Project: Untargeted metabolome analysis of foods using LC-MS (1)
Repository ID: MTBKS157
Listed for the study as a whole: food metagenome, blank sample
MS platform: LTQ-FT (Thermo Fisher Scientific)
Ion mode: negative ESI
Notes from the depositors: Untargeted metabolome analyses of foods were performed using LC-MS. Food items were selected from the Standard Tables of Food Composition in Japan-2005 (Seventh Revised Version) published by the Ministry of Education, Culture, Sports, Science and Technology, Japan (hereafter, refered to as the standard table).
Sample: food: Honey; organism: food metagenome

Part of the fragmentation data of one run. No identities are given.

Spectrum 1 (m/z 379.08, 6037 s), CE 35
112.97 5
118.88 4
143.02 5
160.98 64
178.97 100
217.12 8
221.18 34
223.33 6
249.73 6
251.25 7
262.76 25
281.02 7
299.31 5
307.32 3
311.26 60
333.39 6
335.37 32
341.07 82
341.88 3
342.99 12
360.43 14
361.32 29

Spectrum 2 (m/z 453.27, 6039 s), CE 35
407.33 100
435.34 4

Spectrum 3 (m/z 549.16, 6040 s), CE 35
281.14 14
332.10 8
369.16 4
371.57 12
415.70 7
419.16 4
433.47 9
444.45 5
469.23 13
488.36 5
492.66 4
494.31 17
495.07 25
502.47 37
503.29 100
504.27 53
505.37 70
506.57 4
520.37 7
530.37 17
531.39 39
533.27 9

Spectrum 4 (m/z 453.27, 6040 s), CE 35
407.32 92
408.35 100
435.24 10
436.19 7

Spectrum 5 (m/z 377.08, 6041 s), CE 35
112.81 4
124.85 2
143.02 7
161.04 65
178.94 100
214.90 4
221.15 16
250.45 5
251.08 9
262.91 20
280.90 9
322.93 9
333.40 4
341.04 68
344.31 3
345.61 3
346.45 3
358.24 2
359.26 7

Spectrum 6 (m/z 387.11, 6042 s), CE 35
259.22 4
261.12 4
291.54 3
301.36 5
303.14 7
307.11 4
311.41 11
312.14 4
323.26 8
325.35 5
330.31 10
331.20 6
341.07 81
342.36 6
343.27 11
351.06 9
358.38 4
359.55 3
368.59 29
369.35 70
371.36 100
372.46 22

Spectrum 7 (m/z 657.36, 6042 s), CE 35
253.31 46
263.07 20
299.18 23
315.28 36
340.93 49
367.30 19
388.47 37
389.30 29
390.31 88
403.17 19
411.28 19
423.59 18
438.35 19
482.28 17
493.27 19
589.39 30
611.54 34
613.57 21
639.24 88
640.46 18
641.43 100
642.40 52

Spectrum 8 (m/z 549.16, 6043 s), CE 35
249.20 4
294.97 6
365.34 3
394.70 4
395.45 4
462.25 5
466.33 4
475.49 6
487.56 10
492.05 4
493.34 8
495.41 7
502.28 14
503.32 100
504.46 26
505.31 34
508.47 6
517.24 5
519.83 8
521.36 4
530.80 23
531.60 9

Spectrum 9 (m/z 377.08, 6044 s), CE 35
113.01 5
119.12 5
131.03 4
143.03 10
149.04 2
160.95 71
178.91 100
215.21 4
221.11 14
233.07 2
250.38 4
251.11 5
262.23 6
263.00 27
280.83 11
304.10 2
323.05 5
333.33 4
341.08 64
344.49 4
358.12 3
359.23 14

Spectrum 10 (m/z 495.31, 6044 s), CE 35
253.28 34
297.35 73
315.07 100
332.17 5
373.40 7
379.33 8
389.35 7
405.06 7
410.22 5
431.02 97
434.87 4
437.31 5
449.44 11
450.92 15
451.52 27
452.36 14
459.27 17
460.14 8
476.43 16
477.40 57
478.52 36
479.33 27

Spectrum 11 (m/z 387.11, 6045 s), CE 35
213.18 3
227.21 3
262.49 4
275.34 4
281.22 3
289.26 5
295.39 9
301.06 4
315.15 5
324.87 4
327.41 5
341.15 85
343.09 8
344.26 3
351.50 9
356.94 3
359.48 5
368.44 25
369.34 54
370.54 11
371.41 100
372.31 19

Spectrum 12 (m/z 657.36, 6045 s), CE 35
252.87 22
263.03 16
291.16 11
297.52 24
315.23 42
341.18 39
347.33 18
387.50 15
388.49 26
389.52 34
390.63 42
403.21 23
408.55 26
460.32 25
601.22 23
603.28 45
611.14 14
613.16 35
639.53 100
640.44 27
641.42 47
642.47 26

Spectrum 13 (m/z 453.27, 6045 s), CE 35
407.35 56
408.37 100
435.06 4
436.13 4

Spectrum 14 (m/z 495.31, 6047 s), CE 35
252.83 8
253.48 30
297.30 100
315.12 48
343.34 4
405.38 9
431.17 66
433.28 19
437.44 5
449.23 16
450.84 38
451.49 21
452.12 4
456.69 4
457.35 5
459.65 7
465.03 4
476.33 13
477.31 56
478.28 12
479.37 10
480.30 26

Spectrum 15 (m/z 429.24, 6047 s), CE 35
263.23 19
305.18 7
323.46 6
325.37 8
339.37 79
341.41 100
343.29 17
345.53 10
348.22 7
355.05 8
357.39 36
367.18 10
371.28 9
383.34 12
384.44 13
385.25 28
389.16 20
393.24 9
394.41 6
411.21 82
412.18 12
413.16 18

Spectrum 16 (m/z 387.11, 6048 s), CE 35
135.00 4
179.02 14
255.14 4
307.31 9
312.57 6
313.47 4
314.35 3
317.30 4
319.07 3
321.03 3
329.46 8
340.54 10
341.28 33
342.30 3
343.21 18
348.22 6
351.76 4
359.53 8
368.28 17
369.26 59
371.33 100
372.26 8

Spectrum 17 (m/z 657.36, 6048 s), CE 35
253.28 52
262.94 26
297.36 47
315.05 36
341.17 75
374.63 17
389.50 40
390.48 40
403.05 29
405.34 16
520.55 24
599.42 16
611.28 21
613.27 68
614.30 26
621.31 17
625.57 17
629.70 16
639.07 66
639.94 100
641.33 42
642.45 38

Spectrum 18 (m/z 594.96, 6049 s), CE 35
311.31 2
531.10 100
541.45 2
549.18 3
550.90 4
576.61 3
577.65 5
578.59 3
579.59 5

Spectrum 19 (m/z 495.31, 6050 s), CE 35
253.32 32
285.31 7
297.39 93
315.11 84
325.50 6
359.24 7
424.15 10
431.07 86
433.55 13
437.57 6
449.57 9
450.60 10
451.61 19
457.32 10
459.09 22
475.38 6
476.72 15
477.42 100
478.37 16
479.39 17
480.47 6
493.20 6

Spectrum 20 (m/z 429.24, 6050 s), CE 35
130.73 7
263.04 8
325.32 7
329.75 8
331.23 10
339.34 99
341.37 100
355.29 11
356.58 8
357.36 14
367.40 8
383.19 18
385.14 24
386.02 11
387.28 14
391.39 10
393.23 9
397.35 9
400.28 7
411.24 68
412.27 6
414.29 8

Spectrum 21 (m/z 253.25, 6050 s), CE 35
84.93 3
181.80 2
191.09 2
195.11 5
197.23 3
209.24 17
211.27 3
225.29 59
235.12 33
237.20 100

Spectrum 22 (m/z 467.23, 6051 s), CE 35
448.28 4
449.33 100
450.28 37
451.43 4

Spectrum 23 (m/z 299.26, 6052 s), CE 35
184.78 6
197.13 2
225.30 2
227.24 12
241.22 2
252.65 4
253.34 78
254.38 26
255.36 27
263.27 14
271.14 3
279.48 4
280.65 22
281.33 100
282.93 6

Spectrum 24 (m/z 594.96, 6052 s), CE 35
531.11 100
549.15 4
550.85 3
576.43 3
577.51 7
578.56 2

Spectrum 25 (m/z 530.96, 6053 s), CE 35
169.11 16
218.93 11
231.12 11
241.04 3
255.92 4
269.04 30
281.05 88
282.10 5
283.05 5
331.10 100
332.21 3
346.83 4
368.98 3
381.09 36
438.79 4
443.46 3
463.31 4
469.55 3
495.17 11
496.23 8
512.33 9
513.47 4

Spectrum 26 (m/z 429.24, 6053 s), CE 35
161.43 9
179.05 10
263.21 14
267.42 6
281.32 7
325.47 19
335.13 8
337.43 9
339.34 100
341.37 100
343.11 26
357.38 19
385.04 22
387.36 16
389.21 6
393.32 15
397.09 13
400.72 6
410.25 14
411.30 94
413.15 8
414.49 18

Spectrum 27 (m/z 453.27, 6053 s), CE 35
407.36 67
408.42 100
435.15 5
436.11 5

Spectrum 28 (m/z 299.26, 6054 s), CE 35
184.93 3
227.22 8
237.15 3
252.40 2
253.28 62
254.26 20
255.37 27
263.28 17
271.02 2
279.25 2
280.45 11
281.39 100
283.05 5

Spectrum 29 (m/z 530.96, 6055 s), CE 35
168.95 26
218.99 20
267.28 5
268.97 23
281.10 100
281.98 9
302.14 5
309.16 5
331.10 84
332.13 11
367.30 4
381.13 42
431.05 5
486.55 5
487.45 16
488.20 6
494.21 7
495.14 12
503.44 13
512.31 13
513.36 17
516.49 4

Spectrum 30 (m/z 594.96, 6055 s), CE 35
367.39 3
531.05 100
538.41 4
550.43 2
551.55 3
576.20 3
577.36 6

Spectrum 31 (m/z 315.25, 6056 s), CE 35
253.34 100
271.20 3
297.23 76

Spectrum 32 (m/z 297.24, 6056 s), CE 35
182.99 16
183.95 5
251.30 9
253.25 100
279.26 36
297.33 3

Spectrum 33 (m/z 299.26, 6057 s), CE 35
185.02 4
227.18 5
237.16 3
253.28 67
254.33 33
255.32 26
263.33 22
272.08 2
279.43 4
280.30 14
281.33 100
283.24 3

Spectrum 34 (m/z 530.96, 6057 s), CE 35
169.02 12
218.91 16
230.90 4
253.39 4
269.05 42
281.01 86
331.08 100
332.17 13
381.14 71
414.12 4
424.46 5
442.51 9
468.75 5
469.46 5
484.24 4
486.14 10
487.29 16
489.33 7
494.04 12
495.97 8
512.35 20
513.47 17

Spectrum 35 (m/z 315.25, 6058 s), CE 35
253.26 100
271.29 3
297.28 76
300.05 3

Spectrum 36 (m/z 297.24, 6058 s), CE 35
182.96 16
184.06 4
251.37 16
253.26 100
279.26 38
297.30 2

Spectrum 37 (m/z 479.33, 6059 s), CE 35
155.18 10
199.03 4
279.31 3
297.37 67
299.30 22
399.51 2
417.41 100
433.50 6
435.50 6
461.39 7

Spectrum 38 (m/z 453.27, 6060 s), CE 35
407.36 100
435.12 5

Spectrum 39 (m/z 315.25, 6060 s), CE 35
253.23 100
297.20 63
300.04 2

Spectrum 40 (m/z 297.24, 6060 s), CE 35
182.97 10
184.07 4
251.36 20
253.24 100
279.21 42

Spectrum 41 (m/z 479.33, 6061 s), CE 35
155.04 9
297.29 100
299.41 21
417.43 60
433.44 6
435.42 7
461.49 10
462.55 2

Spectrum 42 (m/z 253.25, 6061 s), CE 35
86.99 2
209.22 14
211.13 5
217.10 7
225.30 86
235.23 23
235.87 5
237.21 100
247.30 2

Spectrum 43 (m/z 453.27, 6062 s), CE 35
407.35 100
435.14 6

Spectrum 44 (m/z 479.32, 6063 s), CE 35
155.06 4
297.35 100
299.37 21
417.43 24
433.46 6
435.22 3
461.48 8

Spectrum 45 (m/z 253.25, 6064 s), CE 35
97.02 2
195.01 3
209.21 20
225.28 57
235.17 37
237.17 100

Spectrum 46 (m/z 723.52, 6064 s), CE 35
263.17 12
279.08 11
297.24 100
315.09 53
339.24 34
359.32 15
387.31 31
401.31 14
407.30 13
417.53 13
495.68 13
503.86 12
530.40 9
534.93 13
611.93 13
650.63 15
651.57 44
679.05 19
679.80 22
704.82 50
705.94 88
723.23 26

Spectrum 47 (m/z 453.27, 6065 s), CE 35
407.34 100
434.83 3
435.44 3

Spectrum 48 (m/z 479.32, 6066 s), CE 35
154.96 4
297.29 100
299.40 20
417.53 16
433.45 4
435.39 5
461.42 8

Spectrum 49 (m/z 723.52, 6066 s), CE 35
253.24 11
273.32 6
297.29 100
315.02 28
329.46 9
381.06 10
387.53 8
396.55 9
400.33 6
503.24 11
645.53 11
647.88 17
651.92 20
655.25 17
663.65 17
669.72 17
678.65 15
679.29 80
685.42 8
687.30 14
704.61 9
705.54 98

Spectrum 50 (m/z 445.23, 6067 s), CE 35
168.89 15
209.40 17
261.26 19
277.29 21
341.46 13
353.43 59
354.21 37
355.31 35
381.19 100
382.13 17
387.11 41
388.50 67
389.40 54
399.36 18
401.12 40
407.29 37
408.41 17
409.50 43
417.21 13
426.73 15
427.44 74
439.35 13

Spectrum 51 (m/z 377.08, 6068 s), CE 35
113.09 7
118.89 6
131.15 4
143.01 8
160.93 64
178.92 100
215.12 7
221.08 21
250.41 9
251.04 4
262.30 3
262.94 19
280.87 11
322.72 8
332.35 4
333.15 8
333.76 3
340.48 10
341.13 67
356.51 5
358.35 9
359.41 15

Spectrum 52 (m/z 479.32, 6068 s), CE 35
297.34 100
299.31 27
417.47 12
433.40 5
435.47 4
461.36 8

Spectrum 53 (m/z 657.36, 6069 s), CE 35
253.23 33
263.20 10
315.27 33
341.08 27
381.09 23
388.41 14
389.46 15
390.53 20
391.47 14
402.88 31
403.51 17
554.88 10
601.56 21
603.21 15
611.16 26
613.39 22
621.22 13
629.81 13
639.26 100
640.49 46
641.45 41
642.41 11

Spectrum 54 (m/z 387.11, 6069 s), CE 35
178.90 6
181.40 4
199.02 9
268.88 5
299.31 6
300.82 4
303.25 4
311.33 9
314.88 8
325.96 6
329.35 8
340.90 60
341.82 5
343.36 18
345.30 6
350.22 7
351.16 7
359.25 9
368.31 17
369.39 100
371.28 89
372.44 25

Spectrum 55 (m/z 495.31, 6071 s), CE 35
253.28 35
281.09 5
295.37 8
297.32 85
315.20 100
340.06 4
367.34 5
415.55 5
417.28 5
422.17 4
431.13 69
433.33 16
449.31 15
451.37 29
453.08 3
457.34 6
459.11 3
476.37 11
477.47 65
478.40 12
479.23 14
495.33 9

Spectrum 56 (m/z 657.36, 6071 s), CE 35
253.35 43
263.11 10
315.14 20
341.06 32
386.74 10
389.38 32
390.44 29
391.35 15
403.08 41
422.05 10
507.33 12
561.17 8
601.25 18
604.63 15
611.29 23
613.38 34
614.21 10
621.36 17
639.32 100
640.48 26
641.48 51
642.41 19

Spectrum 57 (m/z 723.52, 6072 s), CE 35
253.21 28
287.13 11
297.36 88
313.13 21
315.26 61
387.48 32
393.63 14
599.17 18
603.86 11
605.77 22
620.85 17
648.83 20
651.61 38
659.93 20
661.47 16
676.90 42
679.14 85
686.30 11
688.36 18
703.58 12
705.04 100
705.85 19

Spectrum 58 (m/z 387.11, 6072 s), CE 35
157.03 4
166.92 3
179.13 3
182.07 3
219.20 3
255.57 3
295.38 5
301.25 6
311.00 5
313.13 3
315.14 3
323.37 4
327.19 8
329.46 8
341.06 28
343.12 9
353.02 6
359.42 5
368.24 7
369.38 63
371.28 100
372.45 10

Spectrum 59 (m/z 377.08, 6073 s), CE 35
112.94 9
118.78 3
131.02 7
143.07 5
160.99 81
178.99 100
215.11 3
221.09 15
250.06 7
250.86 7
262.87 24
280.88 8
323.11 8
332.76 7
333.41 8
341.04 70
357.38 3
358.34 6
359.24 10

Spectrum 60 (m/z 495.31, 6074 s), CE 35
235.23 3
253.34 30
276.20 3
279.39 5
295.47 5
297.31 100
315.06 98
359.02 5
366.25 4
392.17 4
431.16 53
433.55 10
447.14 4
449.29 9
450.60 10
451.41 13
459.56 7
461.11 4
476.65 8
477.38 82
478.52 20
479.27 9
